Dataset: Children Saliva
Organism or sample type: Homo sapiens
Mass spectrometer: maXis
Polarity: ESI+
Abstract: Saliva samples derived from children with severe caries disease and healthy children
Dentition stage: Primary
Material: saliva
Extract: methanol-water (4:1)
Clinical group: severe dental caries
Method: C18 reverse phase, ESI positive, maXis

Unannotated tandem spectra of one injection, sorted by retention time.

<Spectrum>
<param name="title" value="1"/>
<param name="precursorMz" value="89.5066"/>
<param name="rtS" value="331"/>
<Mz>77.9977 86.5059 87.0035 87.5056 89.5075</Mz>
<h>38 10 100 7 7</h>
</Spectrum>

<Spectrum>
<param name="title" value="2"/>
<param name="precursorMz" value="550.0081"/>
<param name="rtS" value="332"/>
<Mz>115.9597 133.9683 137.0632 164.9414 198.9683 227.8967 253.2065 279.8971 287.9929 327.1676 365.0981 433.9549 462.8286 468.8995 482.9844 508.9707 509.4862 517.9829 526.9938 527.4937 527.5538 527.9861 528.4851 528.9956 538.4984 539.0062 539.4980 550.0066</Mz>
<h>42 8 8 8 7 7 8 9 7 9 8 8 7 7 10 11 11 10 100 26 10 12 8 7 30 13 10 12</h>
</Spectrum>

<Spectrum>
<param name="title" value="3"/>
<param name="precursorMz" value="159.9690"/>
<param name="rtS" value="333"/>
<Mz>100.9327 110.9776 115.9792 128.9587 131.9705 131.9971 133.9936 141.9569 153.9547 159.9688</Mz>
<h>11 13 70 16 8 12 16 64 10 100</h>
</Spectrum>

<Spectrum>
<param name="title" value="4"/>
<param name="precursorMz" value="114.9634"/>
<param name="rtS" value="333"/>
<Mz>90.9479 97.0641 101.9683 114.9653</Mz>
<h>65 20 29 100</h>
</Spectrum>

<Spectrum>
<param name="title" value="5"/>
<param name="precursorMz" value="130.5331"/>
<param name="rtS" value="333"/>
<Mz>86.0151 88.9091 88.9335 88.9805 90.9031 113.9467 113.9683 115.9651</Mz>
<h>15 29 22 10 100 20 64 17</h>
</Spectrum>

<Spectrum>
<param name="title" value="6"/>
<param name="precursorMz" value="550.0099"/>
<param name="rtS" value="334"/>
<Mz>113.9649 115.9599 158.9942 172.9604 187.0207 210.9229 246.9432 272.0950 285.1822 321.9276 322.2477 328.9473 342.7810 376.9925 418.2478 421.1057 462.9054 470.9767 472.9387 508.9802 526.9048 526.9973 527.4922 538.4955 539.0257 539.5006 539.6170 540.0093</Mz>
<h>7 40 5 5 6 7 5 5 5 7 5 6 5 6 5 6 8 7 5 11 6 100 21 15 6 9 5 6</h>
</Spectrum>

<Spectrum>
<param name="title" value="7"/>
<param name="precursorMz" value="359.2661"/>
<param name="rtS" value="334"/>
<Mz>88.0270 113.0320 114.0143 114.0356 190.8719 197.1816 203.8677 224.8489 227.8958 243.8189 249.1976 251.1871 256.2269 257.2312 258.0929 261.2213 264.8911 273.8587 282.0108 283.1188 299.2344 300.2299 300.9922 311.1973 315.2852 315.8724 320.8832 338.8737</Mz>
<h>11 54 19 12 20 15 13 15 16 18 18 12 77 12 13 10 11 17 10 14 100 26 10 12 16 9 10 10</h>
</Spectrum>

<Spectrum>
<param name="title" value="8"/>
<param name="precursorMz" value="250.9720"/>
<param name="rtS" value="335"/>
<Mz>81.0282 107.0467 115.9574 115.9781 117.9596 126.9696 133.9684 162.9158 179.1036 209.9414 216.9146 226.9178 227.9581 228.9563 230.0504 234.1534 244.0072 245.9603 248.2575 249.1464 249.1703</Mz>
<h>14 14 100 23 27 13 17 12 22 16 17 10 57 15 17 12 14 37 4 24 17</h>
</Spectrum>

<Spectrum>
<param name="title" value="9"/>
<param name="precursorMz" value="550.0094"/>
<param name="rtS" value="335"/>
<Mz>115.9606 116.9651 133.9717 166.9404 168.9379 186.9252 228.9106 267.9706 319.9323 339.9527 376.9642 411.3336 414.9417 434.8068 436.0988 441.4934 492.9947 506.7807 508.9869 509.9914 526.9913 527.4912 528.0037 529.4915 530.5158 532.3734 536.9666 538.5021</Mz>
<h>30 7 11 13 10 10 7 11 7 9 7 7 7 10 8 8 7 8 15 9 100 41 8 9 8 8 9 30</h>
</Spectrum>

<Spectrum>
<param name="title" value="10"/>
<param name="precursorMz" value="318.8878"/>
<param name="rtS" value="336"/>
<Mz>89.0575 162.8359 163.0775 173.1320 187.0479 199.1676 236.8385 236.9186 254.8456 256.8396 259.1604 259.8945 262.1745 267.7970 272.0841 272.8496 274.8486 275.1955 277.8943 293.0587 293.8784 295.8699 296.8728 297.7025 297.8586 310.2101 313.9279 317.2065</Mz>
<h>40 28 24 31 24 29 100 33 58 65 24 25 39 27 25 49 55 23 31 32 33 45 26 37 34 25 41 49</h>
</Spectrum>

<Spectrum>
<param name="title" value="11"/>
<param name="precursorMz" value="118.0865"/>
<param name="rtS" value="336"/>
<Mz>77.0024 90.9015 113.9614 116.0135 118.0881</Mz>
<h>4 16 14 9 100</h>
</Spectrum>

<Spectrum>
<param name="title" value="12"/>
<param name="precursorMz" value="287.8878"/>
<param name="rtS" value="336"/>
<Mz>86.8972 140.9550 181.1193 190.8735 200.8608 202.8736 207.2090 223.1225 223.2422 235.9678 246.8645 253.0972 258.8141 258.8313 264.8775 266.0636 277.0705 281.0393 282.8840 286.3052</Mz>
<h>28 31 33 19 14 16 7 54 9 17 100 26 15 15 60 22 12 27 39 26</h>
</Spectrum>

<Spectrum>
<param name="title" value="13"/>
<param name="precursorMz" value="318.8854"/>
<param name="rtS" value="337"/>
<Mz>162.8420 172.0354 180.8410 182.9823 192.8449 194.8395 208.8365 226.8423 234.8549 236.8306 238.8193 254.8469 256.8389 270.8670 272.8589 277.8476 277.8688 285.0035 285.8562 294.8339 294.9052 295.0213 295.8669 296.8683 312.1085 312.8908 315.9774 317.2504</Mz>
<h>24 24 36 32 33 47 23 25 25 54 22 82 41 21 21 40 30 43 32 27 21 27 100 25 20 27 20 31</h>
</Spectrum>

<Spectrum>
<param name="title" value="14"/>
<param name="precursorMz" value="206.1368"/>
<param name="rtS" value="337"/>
<Mz>115.9690 132.9805 164.0087 175.1160 183.0099 184.9061 185.0265 186.9540 188.1295 197.0285 206.1391</Mz>
<h>21 21 16 17 22 39 24 12 24 14 100</h>
</Spectrum>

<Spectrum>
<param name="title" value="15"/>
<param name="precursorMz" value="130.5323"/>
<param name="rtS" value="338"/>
<Mz>78.0008 90.0009 90.9036 90.9492 99.0125 99.1343 100.0132 108.9621 109.0176 110.0192 110.1190 111.0231 113.9651 113.9900 122.9626 126.9672</Mz>
<h>11 15 27 11 29 5 15 9 10 100 3 16 8 7 11 8</h>
</Spectrum>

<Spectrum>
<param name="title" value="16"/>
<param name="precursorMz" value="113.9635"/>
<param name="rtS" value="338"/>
<Mz>87.0663 90.9531 108.9558 113.9627</Mz>
<h>1 5 4 100</h>
</Spectrum>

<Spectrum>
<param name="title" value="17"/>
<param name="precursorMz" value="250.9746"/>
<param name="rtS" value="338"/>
<Mz>95.9695 115.9584 116.9666 118.0004 133.9672 141.9584 156.9873 170.0003 174.9961 189.9667 206.9175 207.9680 208.9142 210.1236 210.9835 227.9557 245.9627 249.1827 250.9716</Mz>
<h>12 100 21 17 44 16 29 15 16 20 19 23 16 7 19 10 32 22 23</h>
</Spectrum>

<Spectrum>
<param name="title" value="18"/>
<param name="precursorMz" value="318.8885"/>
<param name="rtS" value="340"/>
<Mz>95.0873 109.0997 155.1064 172.9597 174.9525 175.8649 188.8674 194.8225 220.8446 220.9707 236.8376 238.0987 238.8307 254.8412 255.8448 255.9489 257.8395 264.8664 270.8672 272.8508 274.8478 277.2043 277.8617 277.9513 278.1965 278.8762 294.0145 295.8692</Mz>
<h>21 17 15 19 20 17 18 18 16 22 79 21 37 39 19 16 16 19 18 91 22 21 27 33 28 16 22 100</h>
</Spectrum>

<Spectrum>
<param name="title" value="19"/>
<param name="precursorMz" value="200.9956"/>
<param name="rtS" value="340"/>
<Mz>112.9529 115.9789 130.9571 131.9539 131.9760 137.9840 141.0000 147.9622 149.9843 159.9695 160.9638 168.0295 176.9590 177.9758 178.9571 183.1718</Mz>
<h>8 36 3 6 15 13 4 9 14 100 32 11 18 18 8 10</h>
</Spectrum>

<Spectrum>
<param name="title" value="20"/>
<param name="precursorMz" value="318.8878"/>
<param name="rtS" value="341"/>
<Mz>150.9417 180.8391 189.0495 190.8261 195.0529 198.8500 199.1677 234.8394 236.8317 236.8723 238.8258 244.1607 244.8566 254.8457 261.1896 272.8589 272.8930 273.8518 274.8520 276.0073 276.8296 277.8624 281.0544 295.8726 297.8547 297.8781 303.1386 317.2058</Mz>
<h>16 16 8 8 11 12 16 6 27 8 15 8 25 67 14 100 14 10 9 25 12 21 12 23 14 9 8 11</h>
</Spectrum>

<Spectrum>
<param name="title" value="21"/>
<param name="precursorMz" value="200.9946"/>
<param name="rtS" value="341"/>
<Mz>97.9369 112.9524 113.9623 115.9803 116.9702 125.9686 128.9487 150.9605 159.9377 159.9677 160.9477 160.9694 162.0335 172.9966 176.9754 177.9851 178.9773 185.1138 189.8588 194.9717 200.9957</Mz>
<h>29 19 29 100 18 22 13 13 10 66 15 31 6 22 20 24 31 25 21 27 18</h>
</Spectrum>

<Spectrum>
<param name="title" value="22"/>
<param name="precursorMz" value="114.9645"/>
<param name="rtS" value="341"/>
<Mz>74.9309 90.9496 114.9647</Mz>
<h>41 100 57</h>
</Spectrum>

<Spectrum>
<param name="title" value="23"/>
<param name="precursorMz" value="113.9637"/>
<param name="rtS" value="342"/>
<Mz>90.9461 113.9630</Mz>
<h>4 100</h>
</Spectrum>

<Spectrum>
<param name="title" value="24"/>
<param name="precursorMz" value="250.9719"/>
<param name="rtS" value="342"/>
<Mz>115.9592 117.9606 133.9721 159.1221 161.0957 162.0989 176.1183 182.0741 198.9313 209.9427 209.9764 227.9558 232.9693 245.9984 249.1805</Mz>
<h>17 18 28 15 100 14 61 18 15 17 17 39 18 25 44</h>
</Spectrum>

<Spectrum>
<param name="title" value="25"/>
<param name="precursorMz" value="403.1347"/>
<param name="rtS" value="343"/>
<Mz>95.0774 113.9632 128.9628 134.9650 177.9314 193.9172 207.0829 211.9323 212.9348 213.9278 229.9424 233.2311 234.9440 241.1263 257.1276 259.1356 300.1652 321.0791 323.1772 357.1037 362.1054 363.1137 375.1079 376.1182 376.1503 380.1157 381.1430 398.1296</Mz>
<h>9 66 10 9 10 25 11 49 12 10 9 11 13 40 11 33 20 10 13 14 33 9 32 15 11 100 10 24</h>
</Spectrum>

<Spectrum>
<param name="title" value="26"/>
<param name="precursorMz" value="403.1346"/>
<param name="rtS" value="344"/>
<Mz>113.9641 131.9784 155.9939 185.0230 193.9262 209.9358 211.9292 212.0140 229.9413 234.9481 241.1236 259.1342 260.1382 300.1638 301.1663 356.1089 357.1038 362.1110 363.1075 364.1079 375.1058 380.1169 381.1147 398.1315 399.1312 400.1430 400.3802 403.1342</Mz>
<h>66 18 16 13 24 26 99 13 65 22 32 68 21 90 14 20 64 48 15 24 26 100 35 45 29 19 15 57</h>
</Spectrum>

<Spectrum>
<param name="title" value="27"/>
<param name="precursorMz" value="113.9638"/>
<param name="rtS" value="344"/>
<Mz>80.9969 90.9481 100.9432 108.9564 113.9631</Mz>
<h>4 6 3 4 100</h>
</Spectrum>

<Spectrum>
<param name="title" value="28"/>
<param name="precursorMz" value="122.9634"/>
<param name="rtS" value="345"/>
<Mz>90.9471 95.0615 99.9500 105.9559 113.9629 122.9646</Mz>
<h>9 6 6 10 100 46</h>
</Spectrum>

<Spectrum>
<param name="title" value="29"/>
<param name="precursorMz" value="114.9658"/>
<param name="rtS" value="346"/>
<Mz>88.9519 90.9493 98.0581 100.9395 114.9625</Mz>
<h>30 100 46 68 40</h>
</Spectrum>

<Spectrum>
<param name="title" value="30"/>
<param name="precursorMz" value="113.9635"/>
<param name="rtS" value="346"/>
<Mz>90.9480 100.9434 111.9663 113.9633</Mz>
<h>5 2 2 100</h>
</Spectrum>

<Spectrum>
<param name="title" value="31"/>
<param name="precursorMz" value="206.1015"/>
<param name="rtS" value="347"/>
<Mz>85.0989 95.0864 97.0944 99.1192 109.1046 113.9619 128.9658 134.9746 138.1002 139.9868 146.9709 164.9816 174.9784 175.0851 183.1718 184.1790 186.0026 186.0681 187.9989 188.0554 188.1261 189.0595 191.9933 194.0824 195.0794 195.9246 196.0557 198.9735</Mz>
<h>6 19 6 6 9 9 8 6 6 9 21 31 9 7 28 19 15 6 100 5 9 8 9 7 43 6 6 6</h>
</Spectrum>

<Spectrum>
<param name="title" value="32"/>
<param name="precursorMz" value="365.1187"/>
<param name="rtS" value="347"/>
<Mz>110.0718 127.0795 182.9526 184.9529 225.1734 225.8928 235.1672 239.1251 253.1634 255.9677 257.2122 270.1512 297.1749 305.1697 307.0498 309.2401 314.1258 314.8109 321.1590 325.1404 329.0397 333.2963 335.0254 341.1040 341.1331 343.1606 354.6694 365.1189</Mz>
<h>19 22 100 40 16 17 14 15 19 16 23 20 18 15 19 15 18 20 22 48 19 22 21 20 14 55 26 29</h>
</Spectrum>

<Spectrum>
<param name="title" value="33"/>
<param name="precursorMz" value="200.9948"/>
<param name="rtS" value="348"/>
<Mz>114.9565 115.9888 116.9767 130.9661 136.0139 140.9612 141.9326 148.9798 149.1057 155.9740 157.9586 158.9546 158.9748 159.9704 160.0387 160.9505 171.0365 173.9995 177.0003 177.9555 177.9801 178.9746 179.0032 183.1721 185.9328 194.9750 197.0058 199.1728</Mz>
<h>45 27 27 19 30 24 19 21 30 28 24 42 34 91 18 40 31 33 20 39 100 33 27 57 21 35 33 25</h>
</Spectrum>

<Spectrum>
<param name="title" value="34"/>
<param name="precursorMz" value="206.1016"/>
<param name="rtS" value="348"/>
<Mz>85.1039 95.0889 99.1087 113.0588 123.1198 125.9836 131.9743 140.0055 146.9732 154.9886 160.9858 164.9839 165.9832 177.9532 178.9603 183.1657 184.1825 186.0021 187.9980 188.0392 189.0024 190.9751 194.0828 195.0798 198.9671 203.0977</Mz>
<h>12 19 10 13 15 15 11 15 34 4 14 43 14 8 11 11 17 15 83 13 12 16 16 100 18 13</h>
</Spectrum>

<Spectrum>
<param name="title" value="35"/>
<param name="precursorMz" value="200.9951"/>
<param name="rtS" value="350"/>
<Mz>83.0832 112.9554 114.9562 115.1343 115.9796 149.9702 153.9589 158.9481 159.9686 160.9464 160.9716 176.0160 176.9633 177.0100 177.9774 178.9555 181.9746 182.9613 183.9630 200.9924</Mz>
<h>24 21 25 6 37 20 37 40 100 17 21 11 27 7 33 19 19 27 15 32</h>
</Spectrum>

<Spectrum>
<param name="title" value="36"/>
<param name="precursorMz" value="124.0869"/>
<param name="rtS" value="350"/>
<Mz>113.9622 114.9579 115.9465 117.9438 124.0859</Mz>
<h>100 17 39 5 57</h>
</Spectrum>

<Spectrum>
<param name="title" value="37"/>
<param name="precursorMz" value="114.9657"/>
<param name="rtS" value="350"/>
<Mz>113.9638 114.0831 114.0988 114.1413 114.9709</Mz>
<h>100 1 8 2 7</h>
</Spectrum>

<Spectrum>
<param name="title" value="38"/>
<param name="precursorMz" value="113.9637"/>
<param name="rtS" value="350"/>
<Mz>90.9477 97.0768 113.9632</Mz>
<h>12 4 100</h>
</Spectrum>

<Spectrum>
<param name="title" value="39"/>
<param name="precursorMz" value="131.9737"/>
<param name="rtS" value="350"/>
<Mz>90.9030 90.9452 91.0512 91.9034 108.9147 111.0261 113.9654 115.9631 121.9622 122.0146</Mz>
<h>100 17 13 18 29 27 21 12 41 25</h>
</Spectrum>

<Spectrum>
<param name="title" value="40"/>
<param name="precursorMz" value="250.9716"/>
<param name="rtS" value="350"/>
<Mz>97.0687 101.0754 115.9607 134.9749 152.9942 154.1300 160.9852 195.1007 195.1410 197.0892 209.9483 209.9939 217.1947 224.9255 225.8062 226.9257 227.9563 228.9894 230.9830 245.9710 249.1366 249.1572</Mz>
<h>14 14 28 14 11 12 12 100 20 21 18 23 14 21 9 20 33 13 12 16 6 11</h>
</Spectrum>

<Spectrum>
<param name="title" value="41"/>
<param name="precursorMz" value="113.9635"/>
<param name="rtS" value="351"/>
<Mz>86.0604 90.9451 93.0017 100.9419 113.9630</Mz>
<h>6 1 3 2 100</h>
</Spectrum>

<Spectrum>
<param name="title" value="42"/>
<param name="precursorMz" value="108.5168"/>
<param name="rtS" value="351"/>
<Mz>78.0028 87.0022 99.9501 100.9411</Mz>
<h>61 100 67 21</h>
</Spectrum>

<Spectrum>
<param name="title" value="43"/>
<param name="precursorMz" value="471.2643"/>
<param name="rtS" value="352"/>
<Mz>95.0827 154.9867 185.1146 199.1309 209.1149 219.1344 222.9096 251.0639 251.0877 259.0233 268.2305 269.1439 269.2365 270.2272 290.7934 307.1378 313.2148 320.1028 324.7830 341.0878 367.9479 377.1035 389.9557 403.9232 412.0253 446.9251 448.8438 453.0883</Mz>
<h>18 18 19 15 29 18 23 23 18 21 100 17 18 27 16 18 22 18 15 18 17 22 23 24 16 25 16 32</h>
</Spectrum>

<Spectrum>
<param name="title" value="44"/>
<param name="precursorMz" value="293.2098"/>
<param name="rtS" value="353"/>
<Mz>107.9070 115.9647 123.0464 172.1235 175.9992 195.0584 208.9798 209.1483 210.8342 217.1068 223.0601 226.9453 229.9640 245.9668 247.2135 249.0187 250.9703 252.0078 270.8800 275.0352 277.1643 287.8761 291.1537 291.1833</Mz>
<h>66 72 61 57 84 20 35 61 50 49 31 27 98 84 25 32 100 60 45 67 71 75 25 64</h>
</Spectrum>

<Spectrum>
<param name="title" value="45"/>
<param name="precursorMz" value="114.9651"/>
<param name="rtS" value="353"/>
<Mz>90.9478 90.9703 92.9465 97.9326 114.9636</Mz>
<h>56 23 68 57 100</h>
</Spectrum>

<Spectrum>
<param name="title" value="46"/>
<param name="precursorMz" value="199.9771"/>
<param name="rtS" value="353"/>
<Mz>101.9636 112.9560 115.9742 116.9865 117.9365 128.9462 131.9775 142.0009 157.9733 158.0043 158.9503 159.9668 169.9393 176.9675 177.9820 178.9932 182.9652</Mz>
<h>17 13 15 14 32 32 16 9 37 48 14 74 14 32 100 17 21</h>
</Spectrum>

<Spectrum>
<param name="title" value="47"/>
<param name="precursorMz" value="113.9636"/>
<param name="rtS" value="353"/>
<Mz>90.9465 106.9580 113.9641</Mz>
<h>3 4 100</h>
</Spectrum>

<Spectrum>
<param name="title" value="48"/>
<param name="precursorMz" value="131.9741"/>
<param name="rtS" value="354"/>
<Mz>90.9048 111.0200 113.9630 118.9840 122.0319 124.9601 126.9273 131.9705</Mz>
<h>43 40 70 20 27 4 20 100</h>
</Spectrum>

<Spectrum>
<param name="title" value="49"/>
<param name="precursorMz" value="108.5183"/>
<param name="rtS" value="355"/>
<Mz>81.0614 86.0053 87.0057 96.0081 98.0149 98.8721 103.9991 104.0579</Mz>
<h>22 41 100 54 60 3 20 8</h>
</Spectrum>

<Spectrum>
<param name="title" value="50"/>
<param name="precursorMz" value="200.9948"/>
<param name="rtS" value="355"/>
<Mz>106.9932 112.9540 115.9787 116.9766 124.9643 128.9524 130.9665 133.9272 133.9887 148.9771 158.9195 158.9599 158.9835 159.9655 160.9661 172.9994 176.9582 177.9795 178.9759 194.9664 200.9926</Mz>
<h>23 16 100 14 23 34 25 27 6 14 13 48 8 59 38 27 44 87 29 19 36</h>
</Spectrum>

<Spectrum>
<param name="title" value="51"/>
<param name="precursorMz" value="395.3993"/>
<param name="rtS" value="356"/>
<Mz>120.9938 133.9707 156.9741 174.9614 219.1817 220.8626 245.9653 251.2348 261.1032 264.7633 267.2691 269.0963 301.0946 315.0805 322.3009 329.1849 341.2494 342.8613 349.3135 355.1129 370.2046 371.0161 372.2103 376.3011 390.1869 392.1873 393.2601 395.4050</Mz>
<h>14 20 15 17 14 14 14 29 20 14 16 13 14 18 13 27 15 15 21 19 12 17 14 15 15 17 63 100</h>
</Spectrum>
